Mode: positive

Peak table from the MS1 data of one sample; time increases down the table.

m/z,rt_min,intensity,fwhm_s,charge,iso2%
940.180,3.37,1.8e4,6,-,-
255.942,3.37,1.3e4,2,-,-
641.249,3.37,8.6e3,2,3,-
888.059,3.37,5.6e3,3,-,-
628.599,3.37,4.2e3,3,3,-
481.188,3.37,3.4e3,2,-,-
653.894,3.37,3.2e3,2,3,-
887.721,3.38,7.3e3,3,-,-
961.366,3.38,3.2e3,2,2,-
481.437,3.38,3.1e3,2,-,-
998.750,3.38,1.8e4,5,-,-
841.110,3.38,3.2e3,1,-,-
998.938,3.39,1.3e4,5,-,-
887.836,3.39,9.3e3,3,-,-
999.066,3.39,6.8e3,5,-,-
991.442,3.40,2.1e4,2,-,-
933.238,3.40,1.3e4,3,-,-
834.738,3.40,3.0e3,4,-,-
932.944,3.41,2.3e4,4,-,-
933.059,3.41,1.9e4,4,-,-
933.117,3.41,1.7e4,3,-,-
933.353,3.41,7.6e3,3,-,-
997.373,3.41,3.4e3,4,-,-
880.386,3.41,2.9e3,2,-,-
655.343,3.41,2.8e3,3,-,-
833.063,3.42,4.3e3,3,-,-
833.243,3.42,3.5e3,3,-,-
916.366,3.43,4.7e3,2,-,-
759.025,3.43,3.2e3,3,-,-
203.063,3.43,7.3e3,3,-,-
805.191,3.43,3.3e3,2,-,-
805.391,3.44,3.6e3,2,-,-
255.945,3.44,1.4e4,4,-,-
805.577,3.44,3.6e3,2,-,-
545.642,3.46,2.9e3,2,3,-
760.580,3.46,2.8e3,3,1,-
904.412,3.47,1.2e4,2,-,-
835.460,3.47,4.0e3,2,-,-
678.627,3.47,1.0e4,3,-,-
678.941,3.47,3.4e3,3,-,-
834.997,3.48,2.1e4,3,-,-
775.570,3.48,1.9e4,3,-,-
723.868,3.48,1.9e4,2,-,-
835.152,3.48,1.7e4,2,-,-
904.497,3.48,1.4e4,3,-,-
723.999,3.48,1.2e4,2,-,-
311.176,3.48,1.1e4,3,-,-
775.710,3.48,9.5e3,3,-,-
835.305,3.48,9.2e3,3,-,-
678.752,3.48,6.9e3,3,-,-
986.629,3.48,6.0e3,2,-,-
750.459,3.48,5.1e3,3,-,-
775.857,3.48,4.6e3,3,-,-
837.994,3.48,3.5e3,4,-,-
229.142,3.48,6.3e3,3,-,-
904.911,3.48,3.8e3,3,-,-
574.358,3.48,3.3e3,2,-,-
732.451,3.48,2.9e3,2,-,-
725.128,3.48,2.8e3,3,-,-
304.248,3.49,8.9e3,2,-,-
359.106,3.49,3.4e3,2,-,-
859.747,3.50,2.9e3,5,-,-
331.209,3.50,7.9e3,4,-,-
98.984,3.51,4.3e3,3,-,-
734.759,3.52,1.8e4,2,-,-
316.056,3.52,1.5e4,2,-,-
101.950,3.52,5.7e3,1,-,-
255.945,3.52,1.5e4,10,-,-
185.022,3.52,5.2e3,29,-,-
710.316,3.52,4.1e3,3,-,-
710.186,3.54,4.0e3,3,-,-
282.907,3.54,2.9e3,3,-,-
274.965,3.54,2.9e3,20,-,-
193.130,3.54,3.1e3,2,-,-
712.049,3.55,1.7e4,2,3,-
679.353,3.55,3.1e3,2,-,-
847.961,3.56,5.8e3,2,2,-
725.039,3.56,3.2e3,3,-,-
847.704,3.56,3.2e3,2,-,-
679.175,3.56,2.8e3,2,-,-
678.574,3.56,7.3e3,3,-,-
648.766,3.56,7.0e3,2,2,-
678.773,3.56,6.0e3,2,-,-
629.790,3.56,3.0e3,2,2,-
678.972,3.57,4.1e3,3,-,-
847.715,3.57,4.0e3,3,2,-
678.370,3.57,3.4e3,3,-,-
737.344,3.57,3.7e3,3,-,-
779.403,3.57,2.9e3,2,3,-
706.871,3.60,2.1e4,2,2,-
714.854,3.60,1.6e4,2,2,-
476.906,3.60,1.5e4,2,3,-
613.341,3.60,1.3e4,2,2,-
970.422,3.60,7.3e3,2,2,-
725.844,3.60,5.7e3,2,2,-
659.934,3.60,4.3e3,2,3,-
734.328,3.60,3.8e3,2,-,-
489.558,3.60,2.9e3,2,3,-
717.865,3.61,4.3e3,2,2,-
236.168,3.61,4.1e3,5,-,-
